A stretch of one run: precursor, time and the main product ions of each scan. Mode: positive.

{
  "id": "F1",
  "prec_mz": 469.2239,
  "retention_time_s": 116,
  "Mz": [258.879, 267.119, 337.112, 359.114, 371.222, 391.949, 448.880, 467.142, 467.213, 469.224],
  "i": [7, 8, 7, 5, 10, 7, 6, 8, 7, 100]
}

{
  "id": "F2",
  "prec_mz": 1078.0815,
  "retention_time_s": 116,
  "Mz": [157.083, 158.087, 317.123, 421.091, 558.023, 570.996, 683.851, 868.255, 901.491, 968.792],
  "i": [100, 18, 11, 6, 12, 8, 10, 7, 6, 6]
}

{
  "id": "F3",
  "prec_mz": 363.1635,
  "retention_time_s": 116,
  "Mz": [136.054, 178.007, 219.077, 245.114, 272.879, 303.053, 303.135, 317.204, 325.027, 363.164],
  "i": [14, 14, 12, 13, 15, 13, 43, 15, 19, 100]
}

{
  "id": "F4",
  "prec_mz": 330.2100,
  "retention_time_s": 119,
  "Mz": [101.062, 134.049, 157.083, 177.109, 276.900, 284.072, 289.175, 312.929, 313.185, 314.181],
  "i": [22, 18, 21, 24, 27, 22, 22, 41, 100, 23]
}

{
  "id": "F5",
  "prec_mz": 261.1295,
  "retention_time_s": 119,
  "Mz": [143.138, 154.126, 165.008, 170.061, 181.052, 202.036, 204.065, 239.020, 252.101, 261.128],
  "i": [19, 26, 23, 32, 16, 18, 15, 11, 14, 100]
}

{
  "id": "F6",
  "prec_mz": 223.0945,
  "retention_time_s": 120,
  "Mz": [123.045, 133.103, 140.041, 151.039, 154.912, 206.040, 206.979, 207.120, 209.070, 223.093],
  "i": [19, 22, 20, 28, 18, 28, 16, 22, 21, 100]
}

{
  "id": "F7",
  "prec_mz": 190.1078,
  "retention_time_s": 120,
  "Mz": [95.087, 125.990, 134.939, 144.100, 144.142, 145.101, 162.008, 170.965, 172.099, 190.111],
  "i": [21, 23, 17, 100, 24, 23, 16, 40, 43, 64]
}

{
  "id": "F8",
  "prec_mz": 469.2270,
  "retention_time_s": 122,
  "Mz": [171.082, 176.068, 183.150, 282.991, 304.121, 319.036, 353.030, 450.142, 467.193, 469.226],
  "i": [8, 8, 7, 6, 5, 5, 7, 5, 54, 100]
}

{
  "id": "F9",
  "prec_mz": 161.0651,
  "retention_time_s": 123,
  "Mz": [113.964, 117.039, 125.984, 126.042, 137.011, 139.052, 140.057, 143.995, 148.057, 161.065],
  "i": [4, 9, 7, 14, 4, 29, 4, 5, 12, 100]
}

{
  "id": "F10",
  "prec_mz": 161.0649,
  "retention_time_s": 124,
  "Mz": [113.035, 125.987, 126.045, 130.044, 131.975, 137.012, 139.052, 143.997, 145.019, 161.064],
  "i": [3, 3, 12, 3, 3, 6, 42, 6, 3, 100]
}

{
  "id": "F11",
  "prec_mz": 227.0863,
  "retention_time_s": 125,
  "Mz": [104.032, 139.038, 179.006, 183.139, 192.035, 193.044, 205.071, 211.076, 220.034, 227.086],
  "i": [11, 30, 19, 10, 20, 10, 9, 14, 11, 100]
}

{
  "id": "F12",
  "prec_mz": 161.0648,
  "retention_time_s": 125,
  "Mz": [84.963, 100.990, 104.029, 117.037, 125.985, 126.043, 139.051, 143.996, 145.018, 161.065],
  "i": [3, 4, 3, 6, 5, 14, 16, 3, 4, 100]
}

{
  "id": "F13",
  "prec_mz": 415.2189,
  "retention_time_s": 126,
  "Mz": [129.062, 141.055, 151.095, 153.059, 171.066, 185.082, 215.091, 259.118, 365.182, 383.196],
  "i": [24, 26, 52, 39, 83, 40, 80, 100, 30, 64]
}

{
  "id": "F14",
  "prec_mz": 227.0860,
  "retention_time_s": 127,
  "Mz": [99.043, 146.042, 148.057, 161.007, 161.062, 178.046, 183.062, 187.030, 207.059, 227.086],
  "i": [9, 12, 9, 8, 12, 10, 11, 9, 11, 100]
}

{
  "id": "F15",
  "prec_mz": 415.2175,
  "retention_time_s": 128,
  "Mz": [127.041, 153.055, 215.091, 259.118, 284.181, 285.131, 308.889, 340.209, 347.169, 383.196],
  "i": [61, 48, 100, 66, 35, 34, 34, 34, 50, 55]
}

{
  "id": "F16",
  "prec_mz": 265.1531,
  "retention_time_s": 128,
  "Mz": [113.119, 117.070, 157.108, 166.095, 207.055, 212.088, 239.060, 246.171, 249.264, 265.152],
  "i": [11, 12, 17, 35, 10, 23, 14, 14, 10, 100]
}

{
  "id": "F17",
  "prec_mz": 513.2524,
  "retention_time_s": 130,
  "Mz": [226.910, 240.075, 285.093, 408.179, 418.113, 443.475, 454.140, 469.130, 511.234, 513.253],
  "i": [2, 2, 2, 2, 3, 2, 2, 3, 5, 100]
}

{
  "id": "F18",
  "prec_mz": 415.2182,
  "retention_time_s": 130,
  "Mz": [130.058, 161.083, 215.090, 261.128, 303.142, 335.116, 347.176, 405.095, 407.473, 413.188],
  "i": [35, 56, 100, 35, 73, 59, 88, 35, 44, 35]
}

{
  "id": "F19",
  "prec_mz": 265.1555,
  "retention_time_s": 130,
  "Mz": [125.036, 145.054, 153.048, 160.057, 183.060, 205.083, 212.079, 227.061, 235.071, 265.152],
  "i": [42, 37, 38, 50, 38, 100, 42, 51, 42, 75]
}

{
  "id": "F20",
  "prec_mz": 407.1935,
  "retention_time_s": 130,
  "Mz": [137.057, 281.175, 287.070, 311.875, 320.082, 347.164, 348.171, 379.375, 388.897, 407.191],
  "i": [7, 6, 7, 7, 10, 44, 13, 7, 8, 100]
}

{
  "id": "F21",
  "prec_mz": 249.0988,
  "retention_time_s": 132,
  "Mz": [153.054, 159.058, 181.047, 207.058, 227.086, 230.938, 233.089, 237.061, 237.108, 249.099],
  "i": [10, 9, 22, 17, 18, 9, 9, 8, 10, 100]
}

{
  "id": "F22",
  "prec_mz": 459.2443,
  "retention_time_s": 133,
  "Mz": [141.054, 153.053, 185.083, 195.124, 215.090, 229.108, 259.117, 303.143, 427.218, 428.217],
  "i": [17, 26, 20, 28, 31, 21, 100, 27, 84, 20]
}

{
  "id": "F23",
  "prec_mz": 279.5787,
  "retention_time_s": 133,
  "Mz": [171.036, 179.029, 185.080, 193.041, 204.043, 219.020, 223.054, 259.063, 268.071, 277.075],
  "i": [35, 31, 60, 34, 42, 27, 31, 94, 100, 88]
}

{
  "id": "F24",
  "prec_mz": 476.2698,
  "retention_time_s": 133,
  "Mz": [153.055, 185.081, 195.122, 215.092, 229.105, 259.120, 273.134, 303.144, 427.219, 428.222],
  "i": [15, 22, 22, 20, 16, 34, 20, 14, 100, 19]
}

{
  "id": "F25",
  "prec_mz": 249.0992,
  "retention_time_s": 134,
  "Mz": [116.035, 119.005, 159.056, 175.063, 183.063, 196.068, 207.054, 227.090, 233.087, 249.098],
  "i": [2, 3, 3, 3, 3, 4, 10, 6, 16, 100]
}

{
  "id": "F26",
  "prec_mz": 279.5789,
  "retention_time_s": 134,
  "Mz": [110.981, 184.078, 185.078, 202.014, 223.053, 232.058, 251.088, 259.072, 268.072, 277.074],
  "i": [17, 18, 99, 18, 52, 18, 19, 35, 100, 38]
}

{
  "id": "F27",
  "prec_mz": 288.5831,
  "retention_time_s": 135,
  "Mz": [97.031, 132.101, 137.035, 143.115, 185.077, 201.008, 251.075, 264.996, 268.079, 277.073],
  "i": [28, 23, 21, 22, 77, 28, 23, 24, 100, 50]
}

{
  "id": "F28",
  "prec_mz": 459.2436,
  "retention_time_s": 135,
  "Mz": [153.055, 171.065, 195.122, 215.091, 229.107, 259.118, 260.121, 303.147, 304.147, 427.217],
  "i": [36, 30, 17, 51, 14, 100, 21, 46, 15, 33]
}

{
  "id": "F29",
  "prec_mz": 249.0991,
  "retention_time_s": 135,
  "Mz": [115.043, 145.017, 163.029, 168.055, 207.057, 225.066, 227.083, 233.084, 235.051, 249.099],
  "i": [3, 3, 6, 3, 6, 4, 3, 10, 3, 100]
}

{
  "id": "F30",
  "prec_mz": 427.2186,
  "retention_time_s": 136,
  "Mz": [141.054, 146.029, 153.053, 171.069, 195.119, 215.090, 259.118, 260.116, 303.138, 381.123],
  "i": [61, 27, 62, 25, 47, 73, 100, 32, 48, 26]
}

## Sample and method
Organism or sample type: Homo sapiens
Acquired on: maXis
Preparation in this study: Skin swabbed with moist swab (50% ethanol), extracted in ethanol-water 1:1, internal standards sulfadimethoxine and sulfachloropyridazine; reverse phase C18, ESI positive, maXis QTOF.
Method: C18 reverse phase, ESI positive, maXis
Clinical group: healthy
Extract: ethanol-water 1:1
Material: facial skin swab
Data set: Shiseido skin samples
Repository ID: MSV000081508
